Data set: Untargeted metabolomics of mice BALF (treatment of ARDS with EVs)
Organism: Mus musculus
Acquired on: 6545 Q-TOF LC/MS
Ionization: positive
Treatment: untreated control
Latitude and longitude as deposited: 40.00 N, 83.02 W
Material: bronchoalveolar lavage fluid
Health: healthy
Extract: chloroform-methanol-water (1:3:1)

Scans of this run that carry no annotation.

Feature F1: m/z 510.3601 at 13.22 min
266.1744 42
267.1778 45
429.2417 2
435.9189 2
462.8862 5
474.7608 1
487.8106 4
501.2736 3
502.0252 2
502.0733 4
510.3575 100

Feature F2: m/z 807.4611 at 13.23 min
564.2691 1
683.3735 1
693.6868 1
743.5054 3
788.6202 1
790.4407 3
792.1157 1
795.1485 2
797.1844 3
800.7641 3
800.8478 3
801.7792 3
801.8823 3
802.0791 1
804.3743 3
804.9355 2
805.6585 4
805.7582 1
805.8740 2
805.9509 1
807.4616 100

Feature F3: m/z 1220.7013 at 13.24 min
1102.3854 2
1173.5432 1
1176.1476 1
1206.7736 2
1212.3102 1
1220.7017 100

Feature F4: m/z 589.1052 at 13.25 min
67.0155 2
73.0662 2
87.0439 3
118.0939 2
133.0868 4
155.0991 4
177.1150 2
179.1294 2
243.1509 2
250.8215 2
265.1664 2
276.1580 2
368.8742 4
398.2905 2
419.7538 1
441.7682 2
546.5865 2
551.8596 2
573.3513 2
573.6794 4
574.0189 2
577.8123 2
579.5786 4
580.5411 2
581.1703 4
583.5775 1
585.9130 3
589.1079 100

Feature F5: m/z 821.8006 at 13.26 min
177.1109 1
588.2969 1
700.3713 1
733.4556 2
746.6648 2
756.4554 2
789.5067 2
800.7877 2
807.1172 1
812.3701 2
813.9356 2
814.7876 2
818.9971 2
819.6419 5
819.7347 1
820.2406 3
821.8020 100

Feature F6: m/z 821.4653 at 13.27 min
336.1890 2
641.3776 1
714.1431 2
721.6600 2
733.7036 3
741.6001 3
780.0406 2
783.1182 2
798.2000 3
805.4171 1
805.5880 3
806.8226 3
811.3119 3
814.9318 1
818.0726 3
818.5240 1
818.6373 3
819.1420 2
819.3505 3
819.5868 3
819.9532 5
821.4669 100

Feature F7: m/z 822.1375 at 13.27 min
636.8209 3
690.8845 3
692.8773 1
731.3727 3
769.4596 1
791.4518 3
800.7928 2
803.8859 3
805.2504 3
805.3378 1
809.9024 1
812.5862 3
812.9376 4
813.5312 3
813.6660 2
815.4637 3
816.5814 3
816.6453 2
816.9161 3
817.9144 2
818.6146 3
819.1447 2
819.6538 3
819.8060 3
819.8915 4
820.3336 3
820.3947 4
822.1375 100

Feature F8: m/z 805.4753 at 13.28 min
133.0886 2
177.1122 2
376.2240 1
689.4468 1
710.4137 1
727.0486 1
733.1208 3
782.5685 1
794.9010 1
796.9022 3
797.2971 4
799.2198 2
799.4403 2
800.9805 4
801.6029 3
801.8019 4
802.2660 4
802.6871 1
802.8018 3
802.9076 1
803.4446 3
803.8252 3
803.8992 4
803.9610 1
805.4770 100

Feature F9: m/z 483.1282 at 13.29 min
199.1243 2
274.1750 1
324.1996 2
429.8165 1
432.2759 1
451.1818 1
467.5207 2
471.4680 2
480.2874 2
483.1285 100

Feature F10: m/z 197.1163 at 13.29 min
93.0671 4
109.0998 9
109.1400 1
168.9103 3
169.1584 2
180.9515 11
197.1163 100

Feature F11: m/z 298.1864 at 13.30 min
265.9851 11
266.1629 100
266.2168 21
266.9275 10
268.0342 4
270.8388 13
288.9669 23

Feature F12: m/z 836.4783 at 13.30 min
660.2160 2
688.0416 2
744.8520 1
762.0701 1
783.6552 2
798.0277 1
802.3919 1
805.1232 1
805.4708 3
807.1891 3
818.6190 1
821.4725 2
825.9825 3
826.6913 1
827.2859 3
830.1424 3
831.9229 3
832.0360 3
833.1894 3
833.2767 3
834.1251 3
834.3774 3
834.5064 3
834.5513 4
834.6309 3
836.4767 100
